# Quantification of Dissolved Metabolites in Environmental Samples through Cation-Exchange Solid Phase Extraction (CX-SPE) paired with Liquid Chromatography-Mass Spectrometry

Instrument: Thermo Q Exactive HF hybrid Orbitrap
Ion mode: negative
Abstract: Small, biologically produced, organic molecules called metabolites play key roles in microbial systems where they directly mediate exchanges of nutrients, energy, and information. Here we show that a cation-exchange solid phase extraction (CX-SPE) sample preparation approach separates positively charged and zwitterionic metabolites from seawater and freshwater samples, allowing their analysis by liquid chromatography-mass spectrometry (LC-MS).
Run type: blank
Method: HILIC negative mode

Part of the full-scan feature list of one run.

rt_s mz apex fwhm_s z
913 436.835 5.8e4 39 -
913 172.070 3.6e4 20 -
914 307.986 3.9e4 45 -
915 114.935 8.9e4 11 -
915 242.105 4.9e4 9 -
916 330.871 1.1e5 56 -
916 174.954 9.5e4 66 -
918 141.000 1.2e5 40 -
919 99.019 1.6e5 191 -
919 69.008 6.7e4 11 -
919 122.071 5.0e4 25 -
919 199.062 4.3e4 14 -
919 93.045 3.6e4 19 -
920 173.957 1.3e5 109 -
920 241.085 3.6e4 26 -
920 188.094 3.6e4 19 -
921 146.071 1.4e5 32 -
921 212.019 5.9e4 5 -
921 61.027 4.7e4 11 -
921 237.089 4.5e4 65 -
921 255.100 4.4e4 33 -
921 129.018 3.6e4 15 -
922 146.965 4.7e4 44 -
923 232.925 1.4e5 63 -
923 243.992 1.0e5 13 -
923 139.006 8.6e4 21 -
923 76.987 5.0e4 41 -
923 298.914 4.0e4 14 -
925 240.881 4.3e4 48 -
927 133.013 1.1e5 52 -
927 227.151 4.2e4 28 -
928 114.935 8.0e4 8 -
929 212.016 5.5e4 26 -
930 119.060 8.2e4 12 -
930 196.062 7.1e4 7 -
930 155.946 6.4e4 55 -
930 141.066 4.0e4 17 -
930 232.084 3.8e4 29 -
930 207.088 3.7e4 7 -
930 148.062 3.7e4 17 -
930 172.070 3.6e4 4 -
931 104.024 8.6e4 4 -
931 79.029 6.6e4 10 -
931 242.105 4.3e4 8 -
933 214.080 2.1e5 47 -
933 61.027 5.3e4 12 -
935 189.040 1.1e5 11 -
935 139.006 7.0e4 7 -
935 158.035 4.6e4 29 -
938 212.132 6.7e4 35 -
939 61.017 5.7e4 33 -
941 246.898 3.5e4 21 -
942 227.154 4.3e4 23 -
942 218.068 3.7e4 40 -
943 139.006 8.4e4 23 -
944 107.037 5.2e4 15 -
945 61.002 1.7e5 9 -
946 195.992 5.1e4 14 -
947 125.899 7.1e4 51 -
948 175.024 1.6e5 13 -
948 122.024 3.5e4 72 -
950 61.017 6.6e4 7 -
951 240.871 1.4e5 14 -
951 237.871 1.1e5 14 -
951 158.892 8.0e4 14 -
951 318.849 4.5e4 19 -
952 214.080 1.9e5 36 -
952 160.892 1.5e5 17 -
952 159.893 1.4e5 14 -
952 156.894 1.2e5 14 -
952 141.000 1.2e5 8 -
952 161.893 6.5e4 16 -
952 239.871 5.6e4 15 -
952 134.864 3.9e4 67 -
953 162.893 2.0e5 16 -
953 234.872 1.1e5 15 -
953 114.935 9.1e4 5 -
953 236.870 6.1e4 16 -
953 61.003 4.3e4 8 -
954 228.089 7.4e4 10 -
954 255.100 4.6e4 20 -
954 108.044 4.2e4 22 -
954 215.094 3.8e4 6 -
954 92.013 3.6e4 7 -
955 238.870 1.1e5 16 -
955 164.895 9.0e4 13 -
955 242.873 5.8e4 13 -
955 312.850 3.6e4 8 -
956 272.019 6.1e4 63 -
957 117.020 5.6e4 9 -
957 212.130 5.5e4 5 -
957 96.044 4.0e4 11 -
962 61.005 4.9e4 33 -
963 116.982 7.1e4 30 -
964 101.023 8.7e4 76 -
965 239.140 4.6e4 12 -
965 227.157 3.8e4 15 -
965 426.860 3.6e4 17 -
966 94.004 7.3e4 18 -
966 220.936 5.0e4 33 -
